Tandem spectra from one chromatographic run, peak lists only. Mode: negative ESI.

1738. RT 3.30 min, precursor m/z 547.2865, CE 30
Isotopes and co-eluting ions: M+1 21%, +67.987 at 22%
479.2976:85 282.2520:999 281.2486:358

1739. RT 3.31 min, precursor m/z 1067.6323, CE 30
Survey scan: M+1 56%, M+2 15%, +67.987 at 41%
723.8100:21 609.8854:26 478.2940:514 294.0664:21 281.2487:999 214.0482:31 189.0089:23

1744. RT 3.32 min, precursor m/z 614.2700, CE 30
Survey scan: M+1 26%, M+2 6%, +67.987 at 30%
482.3387:27 478.2938:291 281.2487:999 214.0485:30

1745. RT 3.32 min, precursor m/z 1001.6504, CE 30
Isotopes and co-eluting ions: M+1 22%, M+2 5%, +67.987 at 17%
997.8082:27 934.2031:26 894.3239:27 760.9440:28 619.9291:24 577.2388:26 480.3004:48 479.2964:152 478.2950:80 427.9228:26 405.6646:27 283.2553:238 282.2521:738 281.2486:999 264.9279:23 215.0516:23 214.0480:58 177.8296:23

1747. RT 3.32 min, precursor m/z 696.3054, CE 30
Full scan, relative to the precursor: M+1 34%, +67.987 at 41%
631.9410:27 569.0723:32 350.6726:30 327.9938:27 285.1418:26 234.1921:32 217.2698:27 214.0607:33 175.0359:25 174.9560:999 171.8672:28 166.0439:26 146.9612:345

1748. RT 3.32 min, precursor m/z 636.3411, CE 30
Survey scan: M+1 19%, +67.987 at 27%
508.3294:87 407.2572:108 341.2904:88 281.2483:163 270.8116:80 114.9896:158 113.9888:144 112.9855:999 109.0058:78 89.1093:67

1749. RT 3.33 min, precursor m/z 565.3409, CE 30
505.3123:231 407.6948:26 285.0581:24 280.2364:999 279.2330:462 275.7418:25 242.0795:29 224.0696:26

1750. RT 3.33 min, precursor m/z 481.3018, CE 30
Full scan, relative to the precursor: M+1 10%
451.0351:24 374.8696:25 284.2579:687 283.2551:601 282.2521:999 281.2487:302 256.2364:80 255.2332:28 216.0535:41 185.8557:23

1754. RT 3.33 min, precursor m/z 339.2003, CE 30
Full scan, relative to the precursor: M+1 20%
339.2000:999 318.9471:26 295.2641:62 277.2534:40 184.7775:27 183.0124:27 99.9207:23

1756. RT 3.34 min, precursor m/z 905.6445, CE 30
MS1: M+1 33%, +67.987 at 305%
866.3067:110 628.5670:114 507.5696:98 491.4562:109 384.2943:874 383.2915:999 216.2640:88 147.1879:96 145.0610:161 127.0511:150

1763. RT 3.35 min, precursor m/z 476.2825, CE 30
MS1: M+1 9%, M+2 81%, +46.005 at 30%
476.2784:23 279.2330:999 214.0486:23 196.0379:54

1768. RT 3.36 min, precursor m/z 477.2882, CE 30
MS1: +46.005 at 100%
477.2818:33 280.2365:999 279.2331:323 196.0381:66

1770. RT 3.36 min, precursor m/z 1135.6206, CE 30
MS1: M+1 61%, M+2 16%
861.8997:79 525.8099:74 478.2943:914 441.2393:73 281.2486:999 251.0045:71 216.7837:75 211.2368:66 192.0958:69 192.0840:68 103.0515:67

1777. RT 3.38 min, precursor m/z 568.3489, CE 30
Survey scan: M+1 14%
508.3316:199 507.3294:23 506.3254:21 283.2550:999 282.2522:967 281.2489:880 242.0798:31

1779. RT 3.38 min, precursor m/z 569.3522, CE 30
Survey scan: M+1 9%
509.3329:115 508.3319:29 507.3274:23 284.2578:455 283.2551:548 282.2521:999 282.2258:20 281.2487:453

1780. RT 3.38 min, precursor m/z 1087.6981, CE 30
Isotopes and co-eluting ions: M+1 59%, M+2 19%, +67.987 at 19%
506.3253:471 281.2487:999 242.0798:22

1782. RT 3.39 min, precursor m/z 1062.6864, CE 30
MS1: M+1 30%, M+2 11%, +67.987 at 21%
884.0808:144 883.0895:139 734.4855:132 594.3661:138 507.3284:269 506.3250:299 485.8047:132 481.3141:367 480.3107:304 293.0868:138 282.2528:403 281.2485:999 256.2371:178 255.2329:572 115.0309:121 102.0955:134

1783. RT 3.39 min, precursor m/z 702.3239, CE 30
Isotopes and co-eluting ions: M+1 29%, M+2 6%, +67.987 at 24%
281.2490:53 180.9726:34 112.9855:999

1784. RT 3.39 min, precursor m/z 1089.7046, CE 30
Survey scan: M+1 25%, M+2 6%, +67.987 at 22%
1027.6013:64 919.0813:58 794.4099:64 540.3483:54 508.3314:183 507.3293:365 506.3255:236 470.2554:55 326.6867:46 288.3491:54 283.2545:164 282.2522:753 281.2488:999 242.7587:52 191.1531:49 127.9518:47 119.1165:51 85.8857:45

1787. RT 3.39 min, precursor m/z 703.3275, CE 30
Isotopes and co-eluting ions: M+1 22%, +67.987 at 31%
664.3373:46 214.9657:43 198.1927:46 112.9855:999 93.9061:40

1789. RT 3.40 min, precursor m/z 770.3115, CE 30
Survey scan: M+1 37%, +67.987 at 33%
654.3691:46 509.4643:49 281.2494:51 270.2190:49 181.1702:42 180.9729:56 169.8118:43 148.8582:60 148.8492:119 148.8408:147 148.8305:211 148.8215:122 148.8126:94 133.0647:39 112.9855:999 111.0687:43 91.0588:43

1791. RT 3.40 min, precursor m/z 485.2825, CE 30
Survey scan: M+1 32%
485.2828:999 485.2015:6

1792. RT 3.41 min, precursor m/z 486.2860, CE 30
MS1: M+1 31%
486.2862:999 479.0703:6 350.7723:7 299.9341:6 292.1379:6 134.9321:6 132.9963:6

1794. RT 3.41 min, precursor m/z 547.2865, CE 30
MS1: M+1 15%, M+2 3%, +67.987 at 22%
479.2977:93 282.2520:999 281.2487:353

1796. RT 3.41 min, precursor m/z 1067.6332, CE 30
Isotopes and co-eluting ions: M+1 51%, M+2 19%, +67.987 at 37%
951.2598:22 528.9833:22 478.2943:446 399.2851:22 281.2487:999 267.8839:23 214.0480:37 176.8924:21 129.0671:21

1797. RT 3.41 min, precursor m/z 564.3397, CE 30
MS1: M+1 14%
504.3101:182 281.2489:26 279.2331:999 242.0800:25 224.0690:51

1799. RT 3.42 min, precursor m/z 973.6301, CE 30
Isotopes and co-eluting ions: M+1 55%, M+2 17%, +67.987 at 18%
842.0640:33 478.2932:148 452.2778:156 408.3435:34 392.8729:27 281.2488:999 255.2331:255 248.0235:36 204.0274:29 195.0754:27 143.9323:29 98.1143:27 90.8932:29

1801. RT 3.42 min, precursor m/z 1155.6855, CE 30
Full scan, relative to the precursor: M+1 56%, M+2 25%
1047.4424:113 998.2473:119 960.7993:112 757.0315:109 506.3259:215 452.8624:95 320.1288:112 281.2482:362 231.7757:94 112.9856:999

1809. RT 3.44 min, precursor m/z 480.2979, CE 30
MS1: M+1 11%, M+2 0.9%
283.2551:999 282.2522:529 281.2488:532 255.2330:37

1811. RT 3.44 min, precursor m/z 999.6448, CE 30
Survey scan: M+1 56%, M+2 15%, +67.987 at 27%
478.2941:154 281.2487:999 214.0487:23

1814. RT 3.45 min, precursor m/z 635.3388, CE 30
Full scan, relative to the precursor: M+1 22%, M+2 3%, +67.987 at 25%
507.3274:27 411.9220:21 395.2159:20 385.0157:22 374.2892:20 282.2522:50 281.2499:35 228.8670:24 131.0146:24 113.9886:82 112.9855:999 111.1148:20

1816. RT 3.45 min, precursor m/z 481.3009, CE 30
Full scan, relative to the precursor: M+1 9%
299.0229:29 296.2587:32 284.2579:705 283.2550:571 282.2523:999 281.2487:271 260.7148:28 256.2368:57 255.2331:29 231.2163:27 213.1134:28 184.1977:26 164.0746:23 152.9951:31 137.0192:29 88.0242:23 81.1146:28

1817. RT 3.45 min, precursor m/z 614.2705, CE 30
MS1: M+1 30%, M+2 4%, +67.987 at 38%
478.2942:288 281.2487:999

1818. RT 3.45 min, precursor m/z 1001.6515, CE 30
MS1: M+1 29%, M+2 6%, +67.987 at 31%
619.5562:59 554.0071:50 498.4499:50 480.3015:114 479.2983:156 478.2941:84 473.3375:57 283.2547:298 282.2523:830 281.2487:999 276.8121:52 221.9548:45 214.0496:51 212.8338:58 100.0363:50

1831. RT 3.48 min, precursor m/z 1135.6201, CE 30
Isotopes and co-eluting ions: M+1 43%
725.0984:68 713.5311:60 679.1089:66 675.0642:68 478.2943:664 281.2484:999 248.1778:66 113.1122:59 93.9144:57

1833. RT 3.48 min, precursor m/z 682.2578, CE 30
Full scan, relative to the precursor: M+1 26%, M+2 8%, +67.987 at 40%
524.2236:37 494.0263:40 486.4601:42 478.2937:485 425.6750:35 409.0346:37 358.1473:33 292.9412:37 281.2488:999 196.0376:40 112.9854:73

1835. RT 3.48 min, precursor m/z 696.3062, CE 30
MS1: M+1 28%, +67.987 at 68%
423.7502:48 364.3484:58 333.7101:47 269.3214:48 174.9560:999 146.9610:365 129.1489:48

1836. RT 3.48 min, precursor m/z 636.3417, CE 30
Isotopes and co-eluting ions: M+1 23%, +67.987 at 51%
588.5856:135 558.9933:139 281.2491:253 205.9711:156 186.1474:128 159.9024:121 116.8437:133 112.9854:999 102.9436:125

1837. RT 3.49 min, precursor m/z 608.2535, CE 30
562.2468:999 485.2831:510 426.2564:125 401.1784:318 348.2685:114 298.0013:583 279.9899:124 196.0373:135 170.9513:108 148.8605:112 148.8511:178 148.8427:266 148.8337:517 148.8241:324 148.8163:232 148.8067:129 112.9855:991 106.1001:108

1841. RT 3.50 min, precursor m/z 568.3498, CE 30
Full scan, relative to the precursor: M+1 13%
508.3313:215 507.3290:26 283.2550:999 282.2521:987 281.2487:893 243.0832:23 242.0802:39

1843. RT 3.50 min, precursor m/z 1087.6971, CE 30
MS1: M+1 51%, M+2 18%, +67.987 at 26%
1085.5602:24 697.3604:26 695.7178:29 506.3254:460 429.0178:25 418.2193:26 407.8676:28 323.3866:20 303.8454:20 285.8399:28 281.2487:999 241.2143:22 100.0287:21

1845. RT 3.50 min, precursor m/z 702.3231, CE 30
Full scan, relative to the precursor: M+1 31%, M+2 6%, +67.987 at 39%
281.2492:71 180.9726:27 112.9855:999

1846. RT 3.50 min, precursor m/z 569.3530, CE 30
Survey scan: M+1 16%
509.3324:160 433.9212:34 419.3983:32 412.1032:36 284.2578:416 283.2552:655 282.2521:999 281.2488:419 168.0437:32 100.9334:46

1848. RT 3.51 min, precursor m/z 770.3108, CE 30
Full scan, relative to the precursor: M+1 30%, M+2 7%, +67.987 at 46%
461.4957:39 268.3214:36 267.0101:40 219.7912:37 180.9730:96 171.9291:41 166.0646:36 116.0910:40 112.9855:999

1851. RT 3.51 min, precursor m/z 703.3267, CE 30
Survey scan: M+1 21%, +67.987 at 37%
665.5234:51 405.7747:57 342.2965:51 268.9912:51 189.8801:44 180.9729:45 113.9886:53 112.9855:999 81.0368:50

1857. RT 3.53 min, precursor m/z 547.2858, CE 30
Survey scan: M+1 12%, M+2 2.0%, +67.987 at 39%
479.2985:82 411.3141:21 282.2520:999 281.2487:335

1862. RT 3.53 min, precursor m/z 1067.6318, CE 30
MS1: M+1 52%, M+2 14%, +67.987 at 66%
702.2395:49 671.5757:47 670.6251:52 648.5574:47 574.1276:60 478.2946:619 410.3112:93 409.3062:125 358.0555:62 327.2825:51 281.2487:999 262.0375:42 186.1598:46 139.9776:44 99.9612:39

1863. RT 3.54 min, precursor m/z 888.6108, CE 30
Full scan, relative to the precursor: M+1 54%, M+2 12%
478.2941:169 409.3095:27 281.2487:999 214.0478:38

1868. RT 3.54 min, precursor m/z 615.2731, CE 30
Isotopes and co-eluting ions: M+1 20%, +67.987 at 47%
479.2967:412 446.7600:51 411.3157:62 282.2521:999 281.2488:388 196.0375:58 195.9279:45 179.8189:46 177.8662:46

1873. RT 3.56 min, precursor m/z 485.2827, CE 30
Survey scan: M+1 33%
485.2828:999 173.4883:10

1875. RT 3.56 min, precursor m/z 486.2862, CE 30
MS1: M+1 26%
486.2861:999 446.3088:5 405.2642:6 363.7545:5 247.9031:5 239.9691:5

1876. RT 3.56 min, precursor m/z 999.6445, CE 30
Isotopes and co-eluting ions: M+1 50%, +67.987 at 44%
478.2937:186 410.3104:47 409.3084:59 281.2487:999 214.0489:21

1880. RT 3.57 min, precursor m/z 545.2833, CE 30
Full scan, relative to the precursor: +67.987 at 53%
409.3073:999 391.2971:41 145.0616:54 127.0511:49

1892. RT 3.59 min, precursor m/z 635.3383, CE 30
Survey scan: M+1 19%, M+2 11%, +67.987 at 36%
456.1327:29 409.2867:46 373.9433:25 282.2528:48 191.9560:26 113.9886:52 112.9855:999 103.0049:26

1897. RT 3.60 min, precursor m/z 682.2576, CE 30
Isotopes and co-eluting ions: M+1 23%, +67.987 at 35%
658.1691:40 483.5301:40 478.2937:770 474.8316:37 410.3118:50 405.2289:38 399.4758:41 369.9885:34 365.6553:40 281.2486:999 207.7818:39 196.0385:63 146.1200:32 112.9854:97 96.9752:33 85.9417:33

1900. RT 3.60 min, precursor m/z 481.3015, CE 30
473.0832:52 344.8280:52 284.2578:886 283.2550:568 282.2520:999 281.2494:224 269.0565:53 260.7361:55 234.0651:47 232.2199:44 198.0421:55 171.0066:101 152.9956:92 151.1649:42 125.9164:50 89.0020:50 83.1137:49

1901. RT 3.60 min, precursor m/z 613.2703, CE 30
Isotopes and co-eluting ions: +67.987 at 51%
579.0745:46 448.1264:43 440.8584:42 409.3071:999 281.2485:73 253.9487:42 193.9310:40 162.9156:48 148.8618:49 148.8515:90 148.8410:79 148.8325:185 148.8218:130 148.8125:98 143.9496:43 130.0072:43 123.0555:40 106.1348:39

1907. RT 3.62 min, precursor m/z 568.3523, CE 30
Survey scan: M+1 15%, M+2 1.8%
508.3315:438 507.3284:54 506.3249:30 283.2551:999 282.2521:943 281.2488:913 243.0833:20 242.0802:31 226.0739:20 225.0728:37 224.0692:63

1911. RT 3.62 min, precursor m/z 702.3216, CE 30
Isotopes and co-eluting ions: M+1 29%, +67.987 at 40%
506.3257:32 281.2493:40 180.9727:36 112.9855:999

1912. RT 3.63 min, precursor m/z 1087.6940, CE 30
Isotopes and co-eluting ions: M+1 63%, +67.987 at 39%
506.3252:885 429.5103:32 424.0912:36 353.0869:33 281.2487:999 224.0692:33 199.1573:30 134.8440:32 130.8564:30 129.0129:31

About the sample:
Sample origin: Helicoverpa armigera
Instrument: Thermo Fusion Tribrid Orbitrap
Time: mid response (12-24 h)
Treatment: artificial diet (control)
Medium: artificial diet
Material: whole larvae
Method: negative mode
Run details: sample source: Mid
Title: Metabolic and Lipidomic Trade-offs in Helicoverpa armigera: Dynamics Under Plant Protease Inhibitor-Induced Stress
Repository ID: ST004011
